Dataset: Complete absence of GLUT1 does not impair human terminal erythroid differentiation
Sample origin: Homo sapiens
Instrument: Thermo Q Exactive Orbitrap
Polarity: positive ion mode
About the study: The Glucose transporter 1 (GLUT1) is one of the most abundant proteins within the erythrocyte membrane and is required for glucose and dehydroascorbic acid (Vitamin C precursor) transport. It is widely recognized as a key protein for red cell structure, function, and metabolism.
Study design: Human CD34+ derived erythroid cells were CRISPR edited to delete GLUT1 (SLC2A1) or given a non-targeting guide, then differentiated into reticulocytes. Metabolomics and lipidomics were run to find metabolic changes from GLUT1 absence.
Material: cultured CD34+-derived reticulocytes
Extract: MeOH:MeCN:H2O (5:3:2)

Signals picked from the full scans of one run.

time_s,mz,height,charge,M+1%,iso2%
37,622.5420,2.1e5,-,-,-
37,612.7557,2.0e5,-,-,-
37,638.5161,2.0e5,-,-,-
37,578.5608,1.9e5,-,-,-
37,816.3858,1.9e5,-,-,-
37,88.0399,1.9e5,-,-,-
37,582.5548,1.8e5,-,-,-
37,474.6904,1.7e5,-,-,-
37,510.6197,1.7e5,-,-,-
37,460.6465,1.7e5,-,-,-
37,120.9663,1.7e5,-,-,-
37,120.0658,1.6e5,-,-,-
37,626.7323,1.5e5,-,-,-
37,164.1281,1.5e5,-,-,-
37,436.6870,1.5e5,-,-,-
37,568.5777,1.4e5,-,-,-
37,802.4084,1.4e5,-,-,-
37,620.5450,1.4e5,-,-,-
37,452.6611,1.3e5,-,-,-
37,278.9819,1.3e5,-,-,-
37,158.8746,1.3e5,-,-,-
37,273.9228,1.3e5,-,-,-
37,292.7623,1.2e5,-,-,-
37,514.6777,1.2e5,-,-,-
37,520.8655,1.1e5,-,-,-
37,304.7424,1.1e5,-,-,-
37,300.8153,1.1e5,-,-,-
37,420.6592,1.1e5,-,-,-
37,193.9822,9.6e4,-,-,-
37,590.6072,8.7e4,-,-,-
37,572.6361,8.4e4,-,-,-
37,284.8407,7.2e4,-,-,-
38,336.9404,2.8e5,-,-,-
38,398.7609,2.7e5,-,-,-
38,159.0763,2.7e5,-,-,-
38,434.8865,2.6e5,-,-,-
38,408.6797,2.5e5,-,-,-
38,524.5967,2.5e5,-,-,-
38,399.0892,2.4e5,-,-,-
38,185.1281,2.4e5,-,-,-
38,554.7977,2.3e5,-,-,-
38,798.4149,2.3e5,-,-,-
38,456.7195,2.2e5,-,-,-
38,466.6382,2.2e5,-,-,-
38,501.0294,2.1e5,-,-,-
38,148.0603,2.1e5,-,-,-
38,530.6517,2.0e5,-,-,-
38,498.8361,1.9e5,-,-,-
38,796.4171,1.9e5,-,-,-
38,344.7299,1.9e5,-,-,-
38,546.6110,1.9e5,-,-,-
38,610.7584,1.8e5,-,-,-
38,568.7741,1.8e5,-,-,-
38,812.3910,1.8e5,-,-,-
38,400.7577,1.8e5,-,-,-
38,668.7166,1.7e5,-,-,-
38,438.8804,1.7e5,-,-,-
38,265.0234,1.7e5,-,-,-
38,670.7140,1.6e5,-,-,-
38,616.9462,1.6e5,-,-,-
38,614.9499,1.6e5,-,-,-
38,458.7162,1.6e5,-,-,-
38,502.6309,1.6e5,-,-,-
38,814.3880,1.5e5,-,-,-
38,628.7298,1.5e5,-,-,-
38,332.7974,1.5e5,-,-,-
38,532.6491,1.4e5,-,-,-
38,686.6878,1.3e5,-,-,-
38,450.8604,1.3e5,-,-,-
38,380.9403,1.3e5,-,-,-
38,164.0292,1.2e5,-,-,-
38,518.8689,1.2e5,-,-,-
38,516.6750,1.2e5,-,-,-
38,486.6562,1.2e5,-,-,-
38,672.7107,1.1e5,-,-,-
38,538.5734,1.1e5,-,-,-
38,422.6563,1.1e5,-,-,-
38,370.7531,1.1e5,-,-,-
38,608.5642,1.0e5,-,-,-
38,175.0574,1.0e5,-,-,-
38,558.9880,9.2e4,-,-,-
38,588.6103,8.6e4,-,-,-
38,488.6681,8.2e4,-,-,-
38,528.6546,8.1e4,-,-,-
38,460.9094,7.6e4,-,-,-
38,462.9067,7.5e4,-,-,-
38,356.7763,2.7e5,-,-,-
38,412.7377,2.5e5,-,-,-
38,277.0891,2.4e5,-,-,-
38,193.1543,2.1e5,-,-,-
38,166.1073,2.0e5,-,-,-
38,272.1056,1.7e5,-,-,-
38,470.6964,1.4e5,-,-,-
38,392.7527,1.4e5,-,-,-
38,293.0627,1.3e5,-,-,-
38,374.7818,1.3e5,-,-,-
38,556.9909,1.2e5,-,-,-
38,443.0706,1.2e5,-,-,-
38,119.0836,1.2e5,-,-,-
38,365.1048,1.2e5,-,-,-
38,396.9434,1.2e5,-,-,-
38,396.8960,1.1e5,-,-,-
38,428.7119,1.1e5,-,-,-
38,496.8863,9.0e4,-,-,-
38,204.0864,8.7e4,-,-,-
38,554.8451,8.6e4,-,-,-
38,151.0477,8.3e4,-,-,-
38,291.0213,8.1e4,-,-,-
38,240.8595,2.8e5,-,-,-
38,242.6418,2.3e5,-,-,-
38,484.2757,2.2e5,-,-,-
38,279.0472,2.1e5,-,-,-
38,316.8235,2.0e5,-,-,-
38,276.8360,1.9e5,-,-,-
38,182.9020,1.8e5,-,-,-
38,101.0965,1.7e5,-,-,-
38,416.7321,1.6e5,-,-,-
38,69.0344,1.5e5,-,-,-
38,438.9282,1.5e5,-,-,-
38,87.0447,1.3e5,-,-,-
38,334.7942,1.3e5,-,-,-
38,556.8421,1.1e5,-,-,-
38,235.0783,1.1e5,-,-,-
38,192.0238,1.0e5,-,-,-
38,498.8836,1.0e5,-,-,-
38,440.9250,9.8e4,-,-,-
38,430.7092,9.4e4,-,-,-
38,111.0444,7.6e4,-,-,-
39,115.0369,2.5e5,-,-,-
39,70.0660,2.3e5,-,-,-
39,392.0336,1.7e5,-,-,-
39,338.9851,1.6e5,-,-,-
39,260.0527,1.4e5,-,-,-
39,325.0265,1.1e5,-,-,-
39,325.1126,7.4e4,-,-,-
39,274.0592,2.7e5,-,-,-
39,80.0502,2.3e5,-,-,-
39,296.0462,2.1e5,-,-,-
39,332.0177,1.7e5,-,-,-
39,73.0656,1.6e5,-,-,-
39,109.0288,1.3e5,-,-,-
39,479.1499,1.2e5,-,-,-
39,324.0145,1.2e5,-,-,-
39,147.0651,1.2e5,-,-,-
39,127.0326,1.1e5,-,-,-
39,310.0356,9.7e4,-,-,-
39,223.0186,9.1e4,-,-,-
39,219.0473,8.9e4,-,-,-
39,175.1077,7.3e4,-,-,-
39,175.0366,1.3e5,-,-,-
39,339.1256,1.2e5,-,-,-
39,111.0556,4.9e4,-,-,-
40,282.1192,2.7e5,-,-,-
40,476.1305,2.3e5,-,-,-
40,101.0602,2.0e5,-,-,-
40,71.0500,1.6e5,-,-,-
40,83.0498,1.4e5,-,-,-
40,349.0541,1.2e5,-,-,-
40,371.0362,9.4e4,-,-,-
40,88.0222,7.7e4,-,-,-
40,498.1121,7.6e4,-,-,-
40,278.1165,4.4e4,-,-,-
40,472.0131,2.7e5,-,-,-
40,222.1122,2.5e5,-,-,-
40,338.1010,2.5e5,-,-,-
40,450.0311,2.4e5,-,-,-
40,182.0812,2.2e5,-,-,-
40,436.1379,2.2e5,-,-,-
40,657.1220,2.1e5,-,-,-
40,118.1229,2.0e5,-,-,-
40,183.0862,1.9e5,-,-,-
40,447.9690,1.9e5,-,-,-
40,121.0399,1.7e5,-,-,-
40,137.0457,1.7e5,-,-,-
40,276.1009,1.7e5,-,-,-
40,158.1175,1.7e5,-,-,-
40,314.0840,1.6e5,-,-,-
40,509.9693,1.6e5,-,-,-
40,247.1661,1.6e5,-,-,-
40,72.0816,1.5e5,-,-,-
40,174.1488,1.4e5,-,-,-
40,210.1121,1.4e5,-,-,-
40,225.0158,1.4e5,-,-,-
40,380.1119,1.3e5,-,-,-
40,186.1121,1.3e5,-,-,-
40,679.1042,1.2e5,-,-,-
40,171.1491,1.2e5,-,-,-
40,257.9780,1.2e5,-,-,-
40,129.0547,1.2e5,-,-,-
40,274.0915,1.1e5,-,-,-
40,158.1539,1.1e5,-,-,-
40,163.0600,1.1e5,-,-,-
40,297.0820,1.1e5,-,-,-
40,489.9536,1.0e5,-,-,-
40,156.0630,9.6e4,-,-,-
40,300.0987,9.5e4,-,-,-
40,449.9658,9.5e4,-,-,-
40,123.0442,8.6e4,-,-,-
40,200.1280,8.4e4,-,-,-
40,162.0218,8.2e4,-,-,-
